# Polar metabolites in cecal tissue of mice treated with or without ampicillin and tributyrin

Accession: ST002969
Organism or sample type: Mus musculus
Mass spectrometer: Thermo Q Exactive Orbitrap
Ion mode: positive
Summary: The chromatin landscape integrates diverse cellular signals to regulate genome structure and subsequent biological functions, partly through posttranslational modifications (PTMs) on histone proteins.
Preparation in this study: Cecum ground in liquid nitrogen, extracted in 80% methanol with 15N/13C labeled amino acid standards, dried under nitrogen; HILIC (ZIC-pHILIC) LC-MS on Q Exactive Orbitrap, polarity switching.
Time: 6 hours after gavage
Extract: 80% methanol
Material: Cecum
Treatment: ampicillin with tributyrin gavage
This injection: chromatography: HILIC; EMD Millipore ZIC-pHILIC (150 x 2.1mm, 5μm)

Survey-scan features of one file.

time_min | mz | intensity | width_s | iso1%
3.29 | 80.049 | 1.1e5 | 76 | -
3.29 | 164.082 | 9.0e4 | 60 | -
3.30 | 714.506 | 1.5e5 | 62 | -
3.30 | 772.528 | 1.1e5 | 62 | -
3.30 | 715.608 | 1.1e5 | 51 | -
3.33 | 740.522 | 5.1e5 | 65 | -
3.33 | 654.331 | 4.3e5 | 109 | -
3.33 | 805.556 | 1.4e5 | 56 | -
3.33 | 822.599 | 8.2e4 | 60 | -
3.36 | 674.511 | 9.3e4 | 45 | -
3.38 | 338.342 | 1.5e5 | 89 | 27
3.41 | 124.052 | 2.9e5 | 65 | -
3.41 | 72.972 | 1.3e5 | 18 | -
3.45 | 165.091 | 8.3e4 | 36 | -
3.45 | 557.287 | 1.3e5 | 22 | -
3.45 | 539.277 | 1.0e5 | 25 | -
3.48 | 228.196 | 1.8e5 | 111 | -
3.51 | 83.060 | 3.1e5 | 84 | -
3.54 | 258.116 | 3.5e5 | 16 | -
3.54 | 147.076 | 1.7e5 | 75 | -
3.54 | 246.152 | 1.2e5 | 18 | -
3.54 | 241.155 | 8.5e4 | 96 | -
3.54 | 720.550 | 1.1e5 | 54 | -
3.57 | 204.069 | 1.9e5 | 105 | 12
3.57 | 790.535 | 1.4e5 | 49 | 54
3.60 | 640.441 | 1.1e5 | 31 | 40
3.60 | 651.442 | 9.6e4 | 62 | -
3.66 | 351.017 | 2.0e5 | 18 | -
3.66 | 72.972 | 1.4e5 | 11 | -
3.75 | 622.408 | 8.9e4 | 58 | -
3.75 | 485.287 | 7.9e4 | 22 | -
3.84 | 72.972 | 1.2e5 | 20 | -
3.87 | 186.058 | 1.9e5 | 107 | 10
3.93 | 780.586 | 8.7e4 | 16 | -
3.96 | 285.076 | 8.2e5 | 18 | 17
3.96 | 260.131 | 2.1e5 | 18 | 11
3.99 | 60.081 | 8.9e4 | 308 | -
4.02 | 153.066 | 5.1e5 | 82 | -
4.02 | 276.196 | 2.2e5 | 102 | -
4.02 | 163.133 | 2.1e5 | 76 | -
4.02 | 143.082 | 1.6e5 | 93 | -
4.03 | 730.596 | 1.1e5 | 53 | -
4.06 | 702.564 | 2.9e5 | 47 | -
4.06 | 594.376 | 9.1e4 | 66 | -
4.06 | 611.540 | 8.2e4 | 33 | -
4.09 | 676.547 | 1.1e5 | 49 | 24
4.12 | 625.519 | 8.5e5 | 31 | 45
4.12 | 780.586 | 8.0e4 | 42 | -
4.14 | 276.138 | 3.8e5 | 20 | 9
4.14 | 154.050 | 9.9e4 | 36 | -
4.15 | 600.506 | 4.9e5 | 35 | -
4.15 | 623.503 | 3.5e5 | 29 | 39
4.15 | 651.534 | 1.9e5 | 46 | 47
4.15 | 689.558 | 1.7e5 | 58 | 54
4.15 | 475.325 | 8.3e4 | 42 | -
4.18 | 859.531 | 4.0e5 | 33 | -
4.18 | 629.544 | 2.5e5 | 36 | -
4.21 | 675.543 | 2.5e5 | 64 | -
4.21 | 874.542 | 1.6e5 | 31 | 49
4.23 | 335.022 | 2.7e5 | 18 | 13
4.24 | 858.522 | 1.1e5 | 38 | -
4.24 | 630.553 | 7.9e4 | 31 | -
4.26 | 144.982 | 4.9e5 | 36 | -
4.26 | 146.980 | 2.1e5 | 35 | -
4.26 | 89.071 | 1.6e5 | 46 | -
4.27 | 860.536 | 2.3e5 | 35 | -
4.29 | 184.060 | 8.3e5 | 13 | 10
4.30 | 603.534 | 6.2e5 | 38 | 43
4.30 | 601.519 | 6.2e5 | 36 | 45
4.30 | 597.487 | 3.3e5 | 33 | 44
4.30 | 854.571 | 2.3e5 | 35 | -
4.30 | 861.546 | 2.2e5 | 36 | 52
4.30 | 577.373 | 9.0e4 | 44 | -
4.32 | 190.053 | 5.5e5 | 15 | 9
4.33 | 863.562 | 1.8e5 | 29 | -
4.33 | 549.487 | 9.9e4 | 36 | -
4.36 | 835.532 | 4.1e5 | 35 | -
4.36 | 578.522 | 1.9e5 | 33 | -
4.36 | 857.516 | 1.4e5 | 36 | -
4.36 | 855.576 | 9.6e4 | 36 | -
4.36 | 520.508 | 7.8e4 | 66 | -
4.38 | 120.065 | 1.2e5 | 33 | -
4.39 | 810.526 | 1.8e5 | 31 | 55
4.39 | 573.487 | 1.3e5 | 33 | 50
4.39 | 864.569 | 1.2e5 | 38 | -
4.42 | 234.134 | 2.1e5 | 16 | 11
4.42 | 248.149 | 7.8e4 | 15 | -
4.42 | 852.558 | 6.1e5 | 33 | 48
4.42 | 577.519 | 4.3e5 | 38 | -
4.42 | 841.577 | 2.1e5 | 36 | -
4.45 | 581.437 | 1.2e5 | 31 | -
4.45 | 722.587 | 1.1e5 | 46 | -
4.45 | 606.449 | 8.6e4 | 49 | -
4.45 | 720.575 | 8.6e4 | 29 | -
4.48 | 204.105 | 4.8e5 | 16 | 10
4.48 | 585.270 | 2.3e5 | 27 | 33
4.48 | 454.389 | 8.6e4 | 40 | -
4.51 | 397.179 | 1.6e5 | 20 | 18
4.51 | 208.154 | 1.1e5 | 40 | -
4.51 | 234.149 | 8.0e4 | 26 | -
4.51 | 839.560 | 3.5e5 | 35 | -
4.51 | 580.433 | 2.7e5 | 36 | -
4.51 | 721.585 | 2.1e5 | 49 | -
4.51 | 834.528 | 1.5e5 | 35 | -
4.54 | 382.143 | 2.6e5 | 20 | 20
4.54 | 813.546 | 6.9e5 | 36 | 59
4.57 | 840.573 | 4.5e5 | 35 | -
4.57 | 452.373 | 1.8e5 | 31 | 30
4.57 | 592.469 | 9.3e4 | 29 | -
4.60 | 260.132 | 2.5e5 | 22 | -
4.60 | 605.549 | 1.5e5 | 38 | -
4.60 | 578.418 | 1.5e5 | 27 | 35
4.63 | 190.144 | 6.0e5 | 82 | -
4.63 | 428.374 | 3.3e5 | 27 | 28
4.63 | 139.112 | 2.3e5 | 20 | 12
4.63 | 125.107 | 1.2e5 | 71 | -
4.63 | 353.232 | 1.1e5 | 18 | 24
4.63 | 258.116 | 9.3e4 | 25 | -
4.63 | 217.105 | 7.8e4 | 13 | -
4.63 | 762.530 | 2.2e5 | 18 | 55
4.63 | 450.358 | 1.5e5 | 24 | 45
4.63 | 787.532 | 8.8e4 | 9 | -
4.66 | 553.406 | 1.5e5 | 18 | 18
4.69 | 448.342 | 8.4e5 | 20 | 32
4.69 | 521.159 | 1.5e5 | 24 | -
4.69 | 470.131 | 1.3e5 | 35 | -
4.69 | 566.454 | 1.1e5 | 20 | -
4.72 | 426.358 | 9.5e5 | 16 | 26
4.72 | 202.180 | 8.4e5 | 18 | 13
4.72 | 124.087 | 3.3e5 | 20 | 7
4.72 | 206.139 | 2.1e5 | 14 | 9
4.72 | 126.022 | 1.5e5 | 13 | -
4.72 | 282.137 | 9.4e4 | 11 | -
4.72 | 244.100 | 8.3e4 | 14 | -
4.72 | 538.386 | 6.4e5 | 14 | 39
4.72 | 550.387 | 5.8e5 | 14 | 32
4.72 | 552.402 | 5.7e5 | 18 | -
4.72 | 446.326 | 3.7e5 | 14 | -
4.72 | 734.270 | 2.2e5 | 11 | -
4.72 | 572.370 | 2.2e5 | 14 | -
4.72 | 562.328 | 2.0e5 | 9 | -
4.72 | 548.406 | 1.1e5 | 13 | -
4.75 | 331.205 | 1.3e5 | 11 | 21
4.75 | 422.326 | 9.4e4 | 11 | 21
4.75 | 517.331 | 7.0e5 | 13 | -
4.75 | 548.371 | 5.6e5 | 14 | -
4.75 | 482.294 | 4.5e5 | 7 | 22
4.75 | 500.304 | 3.8e5 | 9 | 36
4.75 | 536.371 | 2.1e5 | 16 | -
4.75 | 558.345 | 1.1e5 | 7 | -
4.75 | 735.458 | 1.1e5 | 5 | -
4.78 | 398.326 | 6.7e5 | 11 | 26
4.78 | 64.016 | 2.8e5 | 16 | -
4.78 | 245.186 | 2.4e5 | 11 | -
4.78 | 386.326 | 1.4e5 | 11 | -
4.78 | 371.327 | 8.3e4 | 11 | -
4.78 | 279.170 | 8.2e4 | 9 | -
4.78 | 556.330 | 9.3e5 | 11 | -
4.78 | 570.356 | 3.6e5 | 13 | 28
4.78 | 573.356 | 2.8e5 | 14 | -
4.78 | 506.360 | 2.8e5 | 14 | -
4.78 | 521.311 | 2.4e5 | 7 | -
4.78 | 492.345 | 1.6e5 | 9 | -
4.78 | 447.329 | 1.1e5 | 14 | -
4.81 | 240.102 | 5.0e5 | 7 | -
4.81 | 396.311 | 4.0e5 | 11 | 25
4.81 | 124.052 | 3.5e5 | 9 | 7
4.81 | 142.123 | 1.8e5 | 11 | -
4.81 | 220.100 | 1.6e5 | 9 | -
4.81 | 216.069 | 1.2e5 | 9 | -
4.81 | 164.082 | 1.1e5 | 9 | -
4.81 | 394.295 | 1.0e5 | 9 | 24
4.81 | 232.100 | 9.6e4 | 9 | -
4.81 | 74.071 | 8.2e4 | 34 | -
4.81 | 160.133 | 7.8e4 | 22 | -
4.81 | 542.324 | 1.0e6 | 11 | 30
4.81 | 534.295 | 3.4e5 | 7 | -
4.81 | 538.320 | 1.1e5 | 9 | -
4.84 | 370.295 | 7.8e5 | 9 | 22
4.84 | 244.191 | 7.7e5 | 9 | 16
4.84 | 344.279 | 7.6e5 | 9 | 24
4.84 | 222.092 | 6.3e5 | 9 | -
4.84 | 226.180 | 4.8e5 | 9 | 14
4.84 | 231.170 | 3.3e5 | 9 | -
4.84 | 161.092 | 2.8e5 | 9 | -
4.84 | 343.295 | 2.7e5 | 7 | 18
4.84 | 148.097 | 2.3e5 | 11 | -
4.84 | 368.279 | 2.0e5 | 9 | 26
4.84 | 97.040 | 1.7e5 | 7 | -
4.84 | 72.972 | 1.6e5 | 12 | -
4.84 | 200.074 | 1.4e5 | 9 | -
4.84 | 247.167 | 1.3e5 | 11 | -
4.84 | 304.158 | 1.2e5 | 9 | -
4.84 | 106.065 | 1.2e5 | 7 | -
4.84 | 358.295 | 1.1e5 | 9 | -
4.84 | 132.011 | 1.0e5 | 11 | -
4.84 | 150.058 | 8.8e4 | 9 | -
4.84 | 478.322 | 1.0e6 | 11 | 43
4.84 | 531.309 | 9.8e5 | 11 | 30
4.84 | 504.308 | 9.3e5 | 9 | 36
